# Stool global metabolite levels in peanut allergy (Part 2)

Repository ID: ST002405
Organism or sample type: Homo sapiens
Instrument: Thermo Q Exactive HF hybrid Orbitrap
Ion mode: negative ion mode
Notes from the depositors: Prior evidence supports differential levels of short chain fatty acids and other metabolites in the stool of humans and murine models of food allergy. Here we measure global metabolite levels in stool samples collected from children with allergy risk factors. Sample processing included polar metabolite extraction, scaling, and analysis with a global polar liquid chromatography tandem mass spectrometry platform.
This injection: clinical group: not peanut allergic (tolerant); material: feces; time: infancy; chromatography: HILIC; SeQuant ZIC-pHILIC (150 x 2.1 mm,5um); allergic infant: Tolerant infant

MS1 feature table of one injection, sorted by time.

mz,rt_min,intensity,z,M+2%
426.1726,9.61,4.1e4,-,-
336.0989,9.61,4.0e4,-,-
121.0287,9.64,1.3e5,-,-
72.9919,9.64,5.1e4,-,-
260.1139,9.64,4.6e4,-,-
386.2406,9.64,4.0e4,-,-
254.0669,9.66,1.8e5,-,-
91.0390,9.66,1.7e5,-,-
220.0822,9.66,1.3e5,-,-
337.0948,9.66,1.2e5,-,-
171.0770,9.66,8.5e4,-,-
356.1198,9.66,5.2e4,-,-
122.0239,9.68,2.7e5,-,-
86.0362,9.68,1.8e5,-,-
308.0988,9.68,1.3e5,-,-
495.0992,9.68,1.3e5,-,-
332.1464,9.68,9.3e4,1,-
429.1251,9.68,7.4e4,-,-
302.1357,9.68,7.1e4,-,-
183.0657,9.68,6.5e4,-,-
217.1077,9.68,6.0e4,-,-
501.1462,9.68,5.7e4,-,-
345.2143,9.68,5.7e4,-,-
262.0389,9.68,5.0e4,-,-
203.0557,9.68,4.9e4,-,-
140.0710,9.68,4.3e4,-,-
177.0835,9.71,2.2e5,-,-
373.1726,9.71,7.1e4,-,-
119.0341,9.71,6.6e4,-,-
178.0535,9.71,5.7e4,-,-
96.9764,9.71,4.9e4,-,-
304.1450,9.71,4.5e4,-,-
383.0828,9.71,4.4e4,-,-
233.1543,9.71,4.1e4,-,-
72.9919,9.73,1.2e5,-,-
165.0552,9.73,9.7e4,-,-
132.0658,9.73,9.7e4,-,-
345.0687,9.73,9.3e4,-,-
313.0779,9.73,8.2e4,-,-
150.0554,9.73,6.7e4,-,-
286.1884,9.73,5.6e4,-,-
233.1027,9.73,5.4e4,-,-
224.0674,9.73,5.0e4,-,-
88.0474,9.73,4.5e4,-,-
94.9627,9.73,4.4e4,-,-
274.0933,9.73,4.3e4,-,-
178.0918,9.73,4.1e4,-,-
247.0458,9.76,2.0e5,2,-
168.0660,9.76,1.1e5,-,-
241.0940,9.76,1.1e5,-,-
377.0699,9.76,1.0e5,-,-
315.1199,9.76,7.1e4,-,-
117.0549,9.76,7.0e4,-,-
97.0285,9.76,6.4e4,-,-
364.1251,9.76,4.5e4,-,-
176.4821,9.76,4.2e4,-,-
117.0185,9.76,4.2e4,-,-
199.0218,9.79,1.9e5,-,-
163.0607,9.79,1.8e5,-,-
240.0358,9.79,1.7e5,-,-
243.0984,9.79,1.5e5,-,-
316.1513,9.79,1.1e5,-,-
111.0191,9.79,9.6e4,-,-
166.0363,9.79,9.4e4,-,-
115.0390,9.79,8.4e4,-,-
89.0081,9.79,8.1e4,-,-
323.0376,9.79,7.8e4,-,-
362.0774,9.79,7.5e4,-,-
131.0899,9.79,5.4e4,-,-
96.9763,9.79,5.1e4,-,-
217.0460,9.79,4.3e4,-,-
128.0707,9.79,4.1e4,-,-
152.9952,9.79,4.0e4,-,-
99.0076,9.79,3.9e4,-,-
258.1823,9.81,2.0e5,1,-
276.1386,9.81,1.6e5,1,-
250.1294,9.81,1.1e5,-,-
164.0711,9.81,1.0e5,-,-
315.2035,9.81,1.0e5,-,-
335.0792,9.81,7.1e4,-,-
387.2247,9.81,6.3e4,-,-
100.0392,9.81,4.4e4,-,-
177.6005,9.81,4.4e4,-,-
332.1250,9.81,4.0e4,-,-
292.1038,9.83,1.3e5,-,-
103.0391,9.83,1.2e5,-,-
161.0450,9.83,1.2e5,-,-
119.0341,9.83,8.8e4,-,-
237.0402,9.83,8.1e4,-,-
387.1141,9.83,6.2e4,-,-
358.1073,9.83,4.8e4,-,-
271.1300,9.83,4.7e4,-,-
245.0664,9.83,4.2e4,-,-
199.1699,9.83,4.1e4,-,-
114.9355,9.83,4.0e4,-,-
369.1036,9.85,1.2e5,1,-
101.0598,9.85,1.1e5,-,-
129.0549,9.85,7.2e4,-,-
359.1709,9.85,6.4e4,-,-
157.0864,9.85,5.8e4,-,-
150.0554,9.85,5.3e4,-,-
235.1701,9.85,5.1e4,-,-
372.2251,9.85,4.9e4,-,-
128.0346,9.85,4.7e4,-,-
175.0238,9.85,4.1e4,-,-
80.9640,9.85,3.9e4,-,-
158.0453,9.88,1.2e5,-,-
142.0503,9.88,7.3e4,-,-
100.0395,9.88,4.8e4,-,-
261.1342,9.88,4.1e4,-,-
165.0400,9.90,2.6e5,-,-
201.0764,9.90,2.4e5,-,-
365.0894,9.90,1.4e5,-,-
412.1462,9.90,1.1e5,-,-
373.2091,9.90,9.1e4,1,-
222.0979,9.90,8.7e4,-,-
258.0254,9.90,6.3e4,-,-
331.1776,9.90,5.0e4,-,-
466.1330,9.90,4.5e4,-,-
359.1574,9.90,4.0e4,-,-
400.1460,9.93,1.7e5,1,-
267.0721,9.93,1.4e5,-,-
176.9983,9.93,1.4e5,-,-
185.0449,9.93,8.9e4,-,-
174.0768,9.93,7.2e4,-,-
92.0206,9.93,4.0e4,-,-
103.9979,9.93,3.9e4,-,-
277.0863,9.95,2.5e5,1,-
99.0442,9.95,1.3e5,-,-
249.0614,9.95,1.2e5,-,-
179.0132,9.95,8.8e4,-,-
89.0085,9.95,6.3e4,-,-
144.1024,9.98,2.8e5,-,-
158.1180,9.98,2.0e5,-,-
161.0450,9.98,1.8e5,-,-
193.0713,9.98,1.1e5,-,-
371.1190,9.98,1.1e5,-,-
203.0921,9.98,1.1e5,-,-
131.0707,9.98,9.0e4,-,-
224.0563,9.98,8.9e4,-,-
115.0757,9.98,8.2e4,-,-
128.0710,9.98,7.7e4,-,-
382.1357,9.98,6.3e4,-,-
337.0944,9.98,4.5e4,-,-
325.1139,9.98,4.4e4,-,-
359.1196,10.01,1.9e5,1,-
179.0989,10.01,9.8e4,-,-
160.0610,10.01,9.2e4,-,-
142.0503,10.01,7.6e4,-,-
433.1564,10.01,6.2e4,-,-
201.0876,10.01,4.4e4,-,-
344.1027,10.01,4.0e4,-,-
367.1051,10.03,1.9e5,1,-
272.1727,10.03,1.4e5,1,-
188.0923,10.03,1.0e5,-,-
145.0612,10.03,1.0e5,-,-
346.1620,10.03,8.4e4,-,-
89.0385,10.03,7.1e4,-,-
275.0749,10.03,6.0e4,-,-
119.0342,10.03,5.2e4,-,-
216.0985,10.03,5.1e4,-,-
366.1085,10.03,4.8e4,-,-
171.0658,10.03,3.9e4,-,-
202.0829,10.06,2.6e5,1,-
242.0515,10.06,1.7e5,-,-
121.0287,10.06,1.3e5,-,-
194.0428,10.06,9.1e4,-,-
123.9013,10.06,9.0e4,-,-
116.9278,10.06,6.3e4,-,-
316.0883,10.06,4.9e4,-,-
88.0475,10.06,4.3e4,-,-
190.0718,10.09,9.2e4,-,-
346.0599,10.09,6.6e4,-,-
111.0191,10.11,8.2e4,-,-
92.0206,10.11,4.3e4,-,-
280.1038,10.13,1.6e5,1,-
291.0668,10.13,9.0e4,-,-
129.0551,10.13,4.9e4,-,-
94.0288,10.15,1.1e5,-,-
136.8910,10.15,7.8e4,-,-
263.0708,10.15,7.2e4,1,-
173.9960,10.15,4.3e4,-,-
244.0938,10.15,4.3e4,-,-
288.0724,10.15,4.2e4,-,-
189.0399,10.18,1.0e5,-,-
213.0168,10.18,7.7e4,-,-
163.0243,10.18,4.6e4,-,-
98.9484,10.18,4.0e4,-,-
279.0720,10.20,2.8e5,1,-
185.0217,10.20,1.1e5,-,-
418.1123,10.20,8.2e4,1,-
246.0981,10.20,6.0e4,-,-
98.9477,10.20,4.5e4,-,-
228.0280,10.20,4.4e4,-,-
289.1040,10.22,1.7e5,1,-
87.0078,10.22,6.0e4,-,-
170.8327,10.22,5.2e4,-,-
266.0162,10.22,5.1e4,-,-
74.9608,10.22,4.7e4,-,-
216.0874,10.24,1.9e5,1,-
359.0750,10.24,1.1e5,1,-
201.8015,10.24,1.1e5,-,-
160.8415,10.24,7.2e4,-,-
255.8218,10.24,6.0e4,-,-
316.0719,10.24,4.9e4,-,-
162.8383,10.24,4.7e4,-,-
193.8152,10.24,4.6e4,-,-
259.0935,10.26,1.7e5,1,-
235.0456,10.26,1.4e5,-,-
315.0489,10.26,1.2e5,-,-
132.8672,10.26,1.0e5,-,-
196.0611,10.26,7.7e4,-,-
243.0180,10.26,7.7e4,-,-
95.9792,10.26,6.9e4,-,-
103.0391,10.26,6.7e4,-,-
246.0985,10.26,5.9e4,-,-
199.0391,10.26,5.8e4,-,-
98.9835,10.26,5.7e4,-,-
117.0549,10.26,5.3e4,-,-
273.1206,10.26,5.2e4,-,-
317.0456,10.26,4.7e4,-,-
361.0910,10.26,4.1e4,-,-
201.1240,10.28,1.2e5,-,-
96.9519,10.28,1.0e5,-,-
246.0618,10.28,6.8e4,-,-
134.8643,10.28,6.4e4,-,-
165.0552,10.28,6.3e4,-,-
264.0549,10.28,4.0e4,-,-
201.1242,10.30,1.1e5,-,-
313.1405,10.30,8.2e4,1,-
257.8189,10.30,6.1e4,-,-
170.8330,10.30,4.5e4,-,-
91.0390,10.32,1.6e5,-,-
96.9860,10.32,1.5e5,-,-
145.0613,10.32,7.1e4,-,-
317.0643,10.32,6.2e4,-,-
103.0390,10.32,6.1e4,-,-
214.0716,10.32,5.3e4,-,-
347.0747,10.32,5.0e4,-,-
274.1047,10.32,4.1e4,-,-
230.0667,10.35,2.1e5,1,-
122.0527,10.35,5.2e4,-,-
121.0287,10.37,9.8e4,-,-
74.9926,10.37,5.2e4,-,-
337.1253,10.37,5.1e4,-,-
130.0502,10.39,4.6e4,-,-
146.0453,10.41,1.6e5,-,-
111.0192,10.41,7.8e4,-,-
121.0286,10.46,1.1e5,-,-
123.9013,10.46,1.0e5,-,-
179.0812,10.46,6.2e4,2,-
119.0512,10.46,4.9e4,-,-
285.1089,10.46,4.5e4,-,-
175.0720,10.48,2.6e5,-,-
359.1710,10.48,1.1e5,-,-
174.0768,10.48,1.0e5,-,-
209.0453,10.48,6.1e4,-,-
159.0293,10.48,4.7e4,-,-
91.0389,10.50,1.2e5,-,-
237.0435,10.50,5.9e4,-,-
131.0706,10.50,5.8e4,-,-
244.0672,10.52,1.4e5,-,-
115.0756,10.52,8.6e4,-,-
103.0390,10.52,8.0e4,-,-
340.1514,10.52,6.9e4,-,-
203.0920,10.52,5.2e4,-,-
517.1770,10.52,4.0e4,-,-
239.0768,10.55,9.6e4,-,-
111.0192,10.55,7.8e4,-,-
74.9926,10.55,6.9e4,-,-
367.1354,10.55,4.0e4,-,-
90.9703,10.57,2.5e5,-,-
111.0081,10.57,4.1e4,-,-
151.0256,10.60,1.2e5,-,-
290.0882,10.60,7.1e4,1,-
131.0706,10.60,6.1e4,-,-
311.0379,10.60,4.6e4,-,-
259.0127,10.62,4.1e4,-,-
143.1071,10.65,1.3e5,-,-
161.0563,10.65,3.9e4,-,-
95.9791,10.67,6.4e4,-,-
142.0501,10.67,4.8e4,-,-
125.8984,10.67,4.0e4,-,-
91.0388,10.69,8.9e4,-,-
89.0085,10.69,7.5e4,-,-
201.0403,10.69,7.0e4,-,-
239.1147,10.69,6.8e4,-,-
217.0825,10.69,5.5e4,-,-
344.0834,10.69,5.3e4,-,-
331.1984,10.69,4.7e4,-,-
129.0550,10.69,4.2e4,-,-
155.0091,10.69,3.9e4,-,-
203.1032,10.71,1.4e5,1,-
397.1157,10.71,7.6e4,-,-
114.0267,10.71,6.9e4,-,-
369.1207,10.71,6.7e4,-,-
272.0776,10.71,5.7e4,-,-
179.0132,10.71,5.4e4,-,-
425.1110,10.71,5.1e4,-,-
160.0609,10.75,1.5e5,-,-
145.0500,10.75,1.1e5,-,-
211.0832,10.75,8.5e4,-,-
257.1141,10.75,7.1e4,-,-
194.0666,10.75,5.4e4,-,-
128.0345,10.75,4.9e4,-,-
219.0507,10.75,4.9e4,-,-
76.9689,10.75,4.0e4,-,-
250.0930,10.77,2.8e5,1,-
222.0979,10.77,1.0e5,-,-
385.0923,10.77,8.4e4,-,-
125.0234,10.77,6.7e4,-,-
369.0283,10.77,6.4e4,-,-
340.1245,10.77,5.6e4,-,-
345.1040,10.77,5.6e4,-,-
89.0080,10.80,1.5e5,-,-
179.0119,10.80,1.4e5,-,-
123.9014,10.80,9.0e4,-,-
114.0551,10.80,7.5e4,-,-
129.0185,10.80,7.2e4,-,-
103.9980,10.80,5.2e4,-,-
355.1246,10.82,1.7e5,1,-
178.0716,10.82,8.1e4,-,-
146.0452,10.82,8.0e4,-,-
283.1034,10.82,5.6e4,-,-
103.9975,10.82,4.7e4,-,-
190.0350,10.82,4.4e4,-,-
381.1877,10.82,4.4e4,-,-
301.1652,10.82,4.1e4,-,-
359.1573,10.82,4.0e4,-,-
220.0822,10.84,1.8e5,-,-
281.0270,10.84,1.6e5,-,-
207.0328,10.84,1.4e5,-,-
284.1250,10.84,1.3e5,-,-
407.0960,10.84,1.2e5,-,-
244.1662,10.84,1.1e5,-,-
430.1563,10.84,7.3e4,-,-
414.1614,10.84,6.5e4,-,-
337.0776,10.84,5.0e4,-,-
306.0999,10.84,4.6e4,-,-
245.0665,10.84,4.5e4,-,-
318.1306,10.84,4.5e4,-,-
374.1125,10.84,4.0e4,-,-
206.0664,10.87,1.6e5,-,-
88.0392,10.87,1.3e5,-,-
89.0381,10.87,1.2e5,-,-
125.0236,10.87,1.1e5,-,-
201.0071,10.87,1.0e5,-,-
118.0265,10.87,1.0e5,-,-
264.1088,10.87,9.0e4,-,-
424.2300,10.87,8.5e4,-,-
114.0551,10.87,7.4e4,-,-
83.0127,10.87,7.1e4,-,-
120.0375,10.87,5.6e4,-,-
343.0598,10.87,5.0e4,-,-
263.0383,10.87,4.7e4,-,-
99.0076,10.87,4.5e4,-,-
259.1049,10.87,4.2e4,-,-
258.0618,10.89,2.1e5,-,-
267.0722,10.89,2.0e5,-,-
191.0192,10.89,1.8e5,-,-
90.0266,10.89,1.7e5,-,-
206.0667,10.89,1.4e5,-,-
95.0126,10.89,1.4e5,-,-
224.0559,10.89,1.0e5,-,-
101.0598,10.89,8.7e4,-,-
407.1780,10.89,8.0e4,-,-
115.0392,10.89,6.3e4,-,-
253.0926,10.89,6.2e4,-,-
113.0016,10.89,6.1e4,-,-
226.0564,10.89,5.1e4,-,-
128.0344,10.89,5.1e4,-,-
139.9836,10.89,5.1e4,-,-
142.0503,10.89,5.0e4,-,-
92.0204,10.89,4.9e4,-,-
228.1180,10.89,4.6e4,-,-
488.2248,10.89,4.1e4,-,-
114.0269,10.91,1.5e5,-,-
200.0561,10.91,1.4e5,-,-
96.9687,10.91,1.4e5,-,-
111.0191,10.91,7.3e4,-,-
72.0160,10.91,7.2e4,-,-
97.0283,10.91,7.1e4,-,-
74.0236,10.91,6.8e4,-,-
142.9954,10.91,6.6e4,-,-
213.0400,10.91,6.0e4,-,-
308.0984,10.91,4.3e4,-,-
99.0441,10.91,4.3e4,-,-
247.0456,10.91,4.0e4,-,-
88.0475,10.91,4.0e4,-,-
265.0563,10.91,3.9e4,-,-
123.0606,10.93,2.4e5,-,-
343.1366,10.93,2.4e5,-,-
303.1249,10.93,2.3e5,-,-
147.0291,10.93,1.3e5,-,-
229.0826,10.93,1.3e5,-,-
91.0390,10.93,9.0e4,-,-
280.1037,10.93,7.6e4,-,-
217.0714,10.93,6.6e4,-,-
400.1458,10.93,6.2e4,-,-
359.1934,10.93,6.0e4,-,-
